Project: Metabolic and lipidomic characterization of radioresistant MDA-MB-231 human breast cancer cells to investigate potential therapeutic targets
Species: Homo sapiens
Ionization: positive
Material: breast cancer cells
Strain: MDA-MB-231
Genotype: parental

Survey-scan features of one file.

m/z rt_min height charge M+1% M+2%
895.6 1.07 2.4e4 - - -
721.3 1.07 2.3e4 1 54 -
1037.3 1.07 2.0e4 - - -
769.5 1.07 1.8e4 - - -
1071.4 1.07 1.7e4 - - -
822.1 1.07 2.0e4 - - -
835.4 1.07 2.0e4 - - -
707.4 1.07 1.8e4 - - -
625.3 1.07 2.4e4 - - -
610.3 1.07 2.3e4 - - -
775.1 1.07 2.3e4 - - -
814.8 1.07 2.2e4 - - -
734.0 1.07 2.0e4 1 71 -
772.6 1.07 1.9e4 - - -
1040.1 1.07 1.8e4 - - -
813.1 1.07 1.6e4 - - -
1033.4 1.07 1.6e4 - - -
768.4 1.07 2.8e4 - - -
984.8 1.07 1.9e4 - - -
614.8 1.07 1.9e4 - - -
704.5 1.07 1.8e4 - - -
616.5 1.07 1.6e4 - - -
759.9 1.08 2.8e4 - - -
808.9 1.08 2.0e4 - - -
685.0 1.08 2.0e4 - - -
627.1 1.08 1.8e4 - - -
531.8 1.08 1.7e4 - - -
846.8 1.08 1.6e4 - - -
578.8 1.08 3.2e4 - - -
744.6 1.08 1.9e4 - - -
844.6 1.08 1.8e4 - - -
778.3 1.08 1.6e4 - - -
639.2 1.08 1.6e4 - - -
821.4 1.08 2.5e4 - - -
706.6 1.08 2.4e4 - - -
703.4 1.08 2.1e4 - - -
577.1 1.08 2.1e4 - - -
1035.9 1.08 2.1e4 - - -
721.4 1.08 1.9e4 - - -
579.3 1.08 2.0e4 - - -
